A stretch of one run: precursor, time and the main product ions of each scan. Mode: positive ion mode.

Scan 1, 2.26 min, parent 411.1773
59.0636	7
71.0884	4
95.0929	4
132.1392	3
133.0668	14
145.1002	3
154.9757	3
251.0376	4
261.1172	5
306.1386	6
308.1554	15
308.1845	3
310.1721	86
327.0788	46
327.1018	7
329.2339	3
351.1902	8
351.2327	22
369.1297	45
370.1758	2
393.3329	13
394.3391	4
411.1778	100

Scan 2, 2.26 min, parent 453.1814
69.0713	3
83.0890	2
127.1479	1
128.1491	2
149.0230	10
150.0270	4
167.0359	2
276.1711	2
281.3163	1
293.1808	6
294.1819	9
295.1919	5
310.1551	1
310.1715	2
311.1743	6
319.1920	8
327.2477	3
352.1991	4
393.1552	4
393.1733	10
393.2113	1
393.2270	4
393.2582	2
395.1692	1
400.3325	4
412.2215	3
417.3059	3
418.3109	19
418.3508	1
435.2415	2
435.2838	2
435.3108	1
435.3210	2
436.3005	6
436.3477	3
453.1787	100

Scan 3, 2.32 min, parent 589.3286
59.0625	10
311.2549	3
531.2756	1
587.4492	1
587.5508	1
589.3267	100

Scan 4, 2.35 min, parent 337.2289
59.0627	100
84.0774	2
277.2318	2
279.0889	6
295.1688	5
295.1954	6
296.2007	6

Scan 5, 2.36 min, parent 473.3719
59.0629	41
295.1933	9
355.2049	4
355.2507	3
397.3148	11
413.2117	3
413.2449	6
413.2706	11
413.3305	7
415.3211	70
455.3556	4
473.3660	100

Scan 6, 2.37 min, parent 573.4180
59.0621	5
295.2803	6
301.1484	15
453.1656	15
453.1908	100
457.3184	7
513.2302	28
555.3508	12
555.3801	31
573.4154	98

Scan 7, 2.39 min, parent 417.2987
55.0552	3
59.0608	5
59.0651	3
69.0722	8
71.0865	4
85.1029	7
88.1158	5
119.0841	5
125.1354	4
127.1467	3
139.1221	8
143.0899	3
147.1107	3
149.0215	68
167.0303	5
167.0378	5
173.0968	4
243.1995	4
251.1790	4
275.1643	6
287.1914	26
287.2339	4
293.1595	13
293.1775	34
335.1347	9
351.2294	7
353.3264	33
371.3257	7
381.3001	5
381.3181	10
382.2833	7
399.3240	100
400.2052	7
400.3295	3
400.3747	3
417.2993	78

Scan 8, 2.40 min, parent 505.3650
59.0624	100
213.1101	14
411.1984	10
444.2518	20
461.1839	84
462.2670	93
470.3586	48
487.4132	22

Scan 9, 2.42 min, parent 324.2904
57.0723	1
81.0729	1
135.1159	1
149.0228	46
149.0978	2
159.1074	1
161.1309	3
163.1091	2
165.1647	2
205.0844	17
223.0612	1
223.0985	5
223.1435	1
241.1339	1
271.2424	4
277.1342	1
279.0949	2
279.1572	40
282.1816	3
289.1707	1
289.2540	2
307.1830	4
307.2618	20
307.2864	2
324.2903	100

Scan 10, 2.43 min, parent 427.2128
59.0618	2
105.0290	3
149.0185	1
159.1181	1
173.0921	1
175.1143	1
229.1571	1
229.1917	1
243.1734	2
255.1438	1
255.2148	1
257.2108	1
261.1868	4
269.2030	1
273.2291	1
301.1235	1
307.2287	3
307.2510	2
315.2276	1
324.3246	6
326.2041	1
329.2383	1
341.1268	1
345.1988	1
345.2240	2
367.1791	1
367.2003	6
367.2643	1
381.1817	1
383.1787	6
385.2488	1
391.3338	4
409.3250	1
409.3553	6
427.2146	100

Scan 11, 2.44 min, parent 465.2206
59.0618	4
119.0875	5
131.0836	3
197.0673	5
205.0986	3
208.1231	3
209.1372	2
220.1234	24
223.1472	11
225.0662	6
234.1461	3
235.1472	80
236.1532	3
237.1657	18
281.1060	12
299.1200	4
301.1378	2
304.2309	3
313.1303	4
321.2519	2
331.1475	69
345.2118	100
346.2142	4
347.3249	2
361.2035	10
403.2441	2
405.1596	2
405.1864	2
405.2316	21
405.2596	4
447.3071	3
448.1153	3
465.2239	30

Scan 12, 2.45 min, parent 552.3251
59.0624	4
88.1131	16
119.0811	1
134.0684	1
181.1562	1
184.0704	21
185.0772	4
235.1428	2
237.1577	1
238.1711	1
245.2188	1
274.1378	1
279.1621	4
287.2591	2
321.1915	1
331.1375	2
331.1562	1
369.3270	1
432.2175	4
433.2994	2
455.1310	1
459.0306	8
476.2320	14
492.2190	2
494.2385	6
494.2628	2
511.1817	3
511.2040	1
517.3478	2
517.3671	2
534.3765	4
534.4051	2
535.2638	2
535.3018	3
535.3217	1
552.3260	100

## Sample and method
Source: Homo sapiens
Study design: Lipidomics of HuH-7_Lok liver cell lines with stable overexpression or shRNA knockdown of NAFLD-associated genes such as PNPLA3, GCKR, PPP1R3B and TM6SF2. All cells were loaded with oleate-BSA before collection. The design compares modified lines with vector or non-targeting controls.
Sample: dose: 200 µM oleate for 24 h; material: HuH-7_Lok liver cell line cells; medium: delipidated serum DMEM; strain: HuH-7_Lok; treatment: BSA-oleate; genotype: vector control
Title: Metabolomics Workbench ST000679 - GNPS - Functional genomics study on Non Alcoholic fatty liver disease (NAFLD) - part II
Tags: Metabolomics Workbench, ST000679, MS analysis
Accession: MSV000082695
